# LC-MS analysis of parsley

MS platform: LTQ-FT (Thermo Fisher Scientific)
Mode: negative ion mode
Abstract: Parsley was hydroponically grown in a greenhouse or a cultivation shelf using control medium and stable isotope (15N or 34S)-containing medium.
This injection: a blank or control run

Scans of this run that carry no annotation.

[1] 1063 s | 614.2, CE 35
517.8 0.55
542.2 0.38
546.9 0.65
549.7 0.42
567.4 0.22
568.1 0.99
570.6 0.69
594.8 1.00
599.7 0.69
606.2 0.84

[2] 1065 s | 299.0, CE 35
253.1 1.00

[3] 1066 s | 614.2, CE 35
290.8 0.59
465.4 0.40
525.7 0.44
565.3 1.00
595.9 0.56
597.0 0.37
600.9 0.18
603.9 0.23
605.7 0.64

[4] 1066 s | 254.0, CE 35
207.0 0.21
208.0 1.00
209.4 0.07
210.5 0.05
217.9 0.29
236.0 0.30

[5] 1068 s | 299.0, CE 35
253.0 1.00
255.0 0.05

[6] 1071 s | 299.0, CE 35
253.0 1.00

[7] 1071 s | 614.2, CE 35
523.6 0.14
535.0 0.13
540.8 0.09
568.7 0.08
582.8 0.19
585.3 0.20
588.9 0.16
590.9 1.00
595.8 0.30
614.2 0.15

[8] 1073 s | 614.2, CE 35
467.9 0.41
524.9 0.06
545.7 1.00
553.0 0.14
556.1 0.43
567.8 0.56
578.3 0.06
590.9 0.47
599.9 0.67

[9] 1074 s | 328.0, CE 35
236.0 0.13
282.0 1.00
283.8 0.22
310.1 0.07

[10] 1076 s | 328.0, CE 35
235.8 0.15
281.9 1.00
283.9 0.07
309.6 0.09
319.4 0.14

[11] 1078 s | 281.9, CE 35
235.9 1.00

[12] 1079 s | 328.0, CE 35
112.9 0.04
197.1 0.06
235.8 0.17
281.3 0.05
282.0 1.00
283.8 0.10

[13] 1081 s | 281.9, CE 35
235.9 1.00
264.0 0.06

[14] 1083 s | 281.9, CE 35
236.0 1.00
264.0 0.06

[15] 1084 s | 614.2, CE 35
524.6 0.91
526.7 0.28
551.5 1.00
553.8 0.58
585.3 0.68
591.5 0.24
596.4 0.83
600.0 0.33
607.4 0.24

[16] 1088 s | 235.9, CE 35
145.8 1.00
191.8 0.46
221.0 0.09

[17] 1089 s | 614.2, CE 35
506.8 0.17
522.0 0.15
525.1 0.19
546.9 1.00
567.8 0.36
569.7 0.28
591.0 0.17
596.0 0.52
599.0 0.06
605.3 0.36

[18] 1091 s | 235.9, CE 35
145.9 1.00
147.8 0.06
191.3 0.05
191.9 0.31
220.9 0.13

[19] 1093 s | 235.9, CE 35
145.9 1.00
147.9 0.05
191.3 0.08
191.9 0.35
221.0 0.24

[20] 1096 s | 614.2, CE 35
495.9 0.17
524.0 0.40
541.2 0.18
547.2 0.48
567.0 0.27
569.8 0.41
572.7 0.12
592.3 0.17
595.9 1.00

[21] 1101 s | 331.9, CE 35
240.0 0.13
286.0 1.00
288.1 0.05
303.5 0.06
313.8 0.06

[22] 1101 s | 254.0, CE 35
208.0 1.00
209.3 0.13
217.9 0.51
236.1 0.60

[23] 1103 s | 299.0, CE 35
253.1 1.00

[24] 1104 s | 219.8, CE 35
174.9 0.07
175.9 0.18
201.9 1.00
204.9 0.15
219.9 0.09

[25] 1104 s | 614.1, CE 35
481.7 0.17
551.7 0.80
552.4 0.35
555.4 0.58
568.0 1.00
598.8 0.26
604.8 0.92

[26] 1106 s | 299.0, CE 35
253.1 1.00

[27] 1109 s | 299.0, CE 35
253.1 1.00

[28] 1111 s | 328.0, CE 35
236.0 0.14
281.9 1.00
283.9 0.21
310.2 0.05

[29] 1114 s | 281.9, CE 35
235.9 1.00
238.0 0.04

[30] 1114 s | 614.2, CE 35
546.2 0.39
552.9 1.00
569.9 0.56
596.9 0.49
604.3 0.28

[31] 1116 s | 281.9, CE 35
235.9 1.00
246.0 0.05
254.0 0.04

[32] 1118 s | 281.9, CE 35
235.9 1.00
238.0 0.04

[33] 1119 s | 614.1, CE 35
523.5 0.44
524.8 0.44
530.5 0.62
569.1 0.17
569.9 0.85
579.1 1.00
584.9 0.46

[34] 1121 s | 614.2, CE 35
523.8 0.14
524.9 0.22
569.9 0.30
576.9 0.17
584.0 0.47
596.0 1.00
598.9 0.39
606.6 0.36
612.5 0.16

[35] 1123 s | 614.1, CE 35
436.1 0.47
468.6 0.38
523.8 0.21
553.0 0.45
568.6 1.00
596.0 0.96
605.7 0.80
613.8 0.70

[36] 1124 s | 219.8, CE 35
71.0 0.09
145.9 0.08
147.0 0.12
173.0 0.20
175.9 0.27
184.1 0.14
201.8 1.00
204.2 0.25
204.9 0.49
220.0 0.09

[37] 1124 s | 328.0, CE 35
236.0 0.06
282.0 1.00
284.0 0.08

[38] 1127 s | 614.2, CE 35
540.6 0.58
551.6 0.37
552.2 0.27
561.3 1.00
569.9 0.65
582.6 0.24
591.1 0.24
607.3 0.24

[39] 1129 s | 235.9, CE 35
145.9 1.00
191.2 0.07
191.9 0.22
221.0 0.09

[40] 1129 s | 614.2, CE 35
508.9 0.21
517.6 0.51
523.9 0.76
525.9 1.00
539.9 0.34
558.7 0.21
568.2 0.29
568.8 0.23
581.8 0.20
596.7 0.86

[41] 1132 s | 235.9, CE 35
145.9 1.00
147.9 0.05
191.8 0.35
220.9 0.06

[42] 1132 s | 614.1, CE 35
468.1 0.26
525.8 0.40
567.9 0.13
568.6 0.22
582.4 0.84
593.9 0.55
595.0 1.00

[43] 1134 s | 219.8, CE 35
90.0 0.19
145.9 0.04
176.1 0.15
184.0 0.07
201.9 1.00
203.1 0.09
204.9 0.18

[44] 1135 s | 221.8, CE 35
149.9 0.07
176.0 0.08
177.6 0.29
191.0 0.07
203.8 1.00

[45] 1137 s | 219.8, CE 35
127.0 0.07
146.0 0.05
151.7 0.10
172.9 0.07
176.2 0.29
201.9 1.00
203.7 0.08
204.9 0.62
219.7 0.06

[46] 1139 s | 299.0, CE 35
253.0 1.00
281.2 0.05

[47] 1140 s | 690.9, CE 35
539.1 0.12
578.6 0.67
625.0 1.00
645.1 0.17
672.5 0.65

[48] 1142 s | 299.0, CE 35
253.0 1.00

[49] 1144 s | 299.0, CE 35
227.0 0.06
253.1 1.00
281.0 0.06

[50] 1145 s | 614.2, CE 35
526.9 0.11
540.1 0.09
544.3 1.00
567.7 0.34
568.6 0.11
582.9 0.23
588.7 0.14
596.3 0.22

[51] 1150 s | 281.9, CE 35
236.0 1.00
238.1 0.04
263.9 0.07

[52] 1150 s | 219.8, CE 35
159.7 0.04
173.3 0.04
176.1 0.21
183.9 0.18
191.1 0.12
197.1 0.09
201.8 1.00
205.0 0.43
220.0 0.12

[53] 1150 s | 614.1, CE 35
468.7 0.31
569.0 0.57
577.9 0.68
595.9 1.00
604.3 0.41

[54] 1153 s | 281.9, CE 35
235.9 1.00
254.0 0.05
263.7 0.04

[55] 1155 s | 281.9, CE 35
236.0 1.00
263.9 0.06

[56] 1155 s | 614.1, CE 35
543.0 0.18
552.0 0.30
567.9 1.00
576.8 0.40
596.5 0.67
607.3 0.85

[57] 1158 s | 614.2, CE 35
216.2 0.11
370.9 0.35
452.7 0.25
467.8 1.00
523.3 0.38
545.8 0.33
568.0 0.22
596.9 0.65

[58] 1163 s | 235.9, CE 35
145.9 1.00
191.8 0.37

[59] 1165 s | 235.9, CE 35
145.8 1.00
191.8 0.29
220.9 0.14

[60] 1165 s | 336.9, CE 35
146.9 0.13
190.9 1.00
262.7 0.05
290.8 0.05
292.9 0.99
319.0 0.06

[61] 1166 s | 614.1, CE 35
436.0 0.37
467.6 0.10
468.9 0.27
523.7 0.19
546.2 0.24
567.9 1.00
571.1 0.39
595.8 0.49

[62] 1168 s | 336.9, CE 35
146.8 0.19
190.9 1.00
262.9 0.12
290.8 0.08
292.8 0.77
319.1 0.05

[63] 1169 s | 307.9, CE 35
216.0 0.20
261.0 0.07
263.9 1.00
289.9 0.04

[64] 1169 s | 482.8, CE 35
226.8 0.05
292.8 0.07
337.0 1.00
392.9 0.07
409.2 0.06
437.2 0.14
438.7 0.05
451.8 0.08
468.8 0.07
474.4 0.11

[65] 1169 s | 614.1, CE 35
436.8 0.40
526.9 0.34
566.0 0.94
599.6 1.00

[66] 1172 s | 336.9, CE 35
147.0 0.18
190.9 0.81
262.8 0.12
290.6 0.05
292.9 1.00

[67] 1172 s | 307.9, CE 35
215.9 0.20
262.0 0.05
263.9 1.00

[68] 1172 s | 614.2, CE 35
485.3 0.81
525.6 0.86
553.4 0.81
567.7 0.40
568.8 1.00
570.0 0.60
584.7 0.99
586.7 0.35
591.3 0.52
596.2 0.42

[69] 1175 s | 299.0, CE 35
226.9 0.07
253.1 1.00

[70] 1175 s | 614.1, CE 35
468.3 0.33
480.1 0.14
515.9 0.12
526.1 0.21
567.8 1.00
577.9 0.44
592.4 0.12
595.6 0.26
596.8 0.78

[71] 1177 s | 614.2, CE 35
567.9 0.21
568.8 0.59
569.6 0.75
582.0 0.57
599.8 0.88
614.3 1.00

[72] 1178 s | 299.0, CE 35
253.1 1.00

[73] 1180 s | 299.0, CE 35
227.0 0.05
253.1 1.00

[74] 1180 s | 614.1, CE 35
305.9 0.33
384.1 0.20
523.6 0.22
539.5 0.14
567.7 0.14
569.3 1.00
570.3 0.18
572.0 0.28
590.9 0.93

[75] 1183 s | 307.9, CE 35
215.9 0.36
261.0 0.15
263.9 1.00
290.0 0.04

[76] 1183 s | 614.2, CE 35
435.0 0.38
469.9 0.18
523.8 0.73
551.9 0.32
552.9 0.73
567.8 1.00
570.1 0.25
591.9 0.54
595.8 0.09
596.8 0.87

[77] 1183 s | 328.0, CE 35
236.0 0.13
282.0 1.00
283.9 0.29
291.9 0.08

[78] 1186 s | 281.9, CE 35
235.9 1.00

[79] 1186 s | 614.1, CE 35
464.1 0.29
468.1 0.48
500.1 0.40
529.0 1.00
539.9 0.15
568.0 0.32
568.7 0.19
591.7 1.00
595.7 0.71

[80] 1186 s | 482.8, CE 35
191.1 0.08
293.0 0.21
307.3 0.06
336.9 1.00
397.9 0.07
433.7 0.08
438.9 0.29
464.7 0.19
466.4 0.17
473.3 0.10

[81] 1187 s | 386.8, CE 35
340.9 1.00
368.9 0.10

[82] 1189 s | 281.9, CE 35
235.9 1.00
237.9 0.10

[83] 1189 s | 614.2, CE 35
308.0 0.12
467.8 1.00
496.6 0.50
530.9 0.22
540.7 0.31
567.7 0.10
571.6 0.11
596.1 0.16
606.0 0.15

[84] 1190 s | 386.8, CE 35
340.9 1.00
368.9 0.13

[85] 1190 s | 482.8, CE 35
292.9 0.06
336.9 1.00
436.9 0.09

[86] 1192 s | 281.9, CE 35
235.9 1.00
238.0 0.06

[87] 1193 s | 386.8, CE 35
340.9 1.00
368.9 0.15

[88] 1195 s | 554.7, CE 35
408.8 0.60
480.7 1.00
486.8 0.19
498.1 0.26
498.7 0.51
507.1 0.32
508.1 0.45
510.4 0.43
531.4 0.42
536.9 0.29

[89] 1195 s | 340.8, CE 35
183.4 0.05
249.1 0.08
251.0 0.06
254.8 0.09
294.9 0.22
296.9 1.00
305.2 0.07
307.5 0.04
312.8 0.12
322.9 0.28

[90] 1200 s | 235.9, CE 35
145.8 1.00
148.0 0.04
191.7 0.38
220.9 0.11

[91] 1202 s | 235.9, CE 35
145.8 1.00
191.8 0.29
221.0 0.11

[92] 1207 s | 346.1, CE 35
150.8 0.04
192.7 0.07
193.3 0.07
211.2 1.00
258.0 0.07
300.0 0.14
302.1 0.22
310.5 0.06
326.9 0.09
328.1 0.19

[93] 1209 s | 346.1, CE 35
156.1 0.13
175.2 0.31
211.1 1.00
261.3 0.17
300.4 0.24
302.1 0.46
303.3 0.22
324.8 0.40
328.0 0.31
332.0 0.19

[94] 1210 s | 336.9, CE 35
147.0 0.07
191.0 0.77
262.8 0.06
290.8 0.07
292.8 1.00

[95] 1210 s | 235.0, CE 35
162.9 0.11
173.0 0.11
188.9 1.00
191.0 0.44
198.9 0.09
217.2 0.06
219.8 0.06

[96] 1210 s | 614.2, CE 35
305.7 0.21
333.1 0.30
467.9 0.41
514.5 0.28
523.8 0.20
526.5 0.12
545.9 0.10
568.0 0.14
581.9 0.33
582.9 1.00

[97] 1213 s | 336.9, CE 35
147.0 0.08
190.9 0.54
192.5 0.09
207.0 0.06
235.2 0.09
263.0 0.06
291.0 0.26
292.9 1.00
296.3 0.05
318.9 0.12

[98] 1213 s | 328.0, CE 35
236.0 0.20
281.5 0.11
282.1 1.00
284.1 0.10
310.2 0.11

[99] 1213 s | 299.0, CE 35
253.1 1.00
254.9 0.04

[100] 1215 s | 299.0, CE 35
253.1 1.00
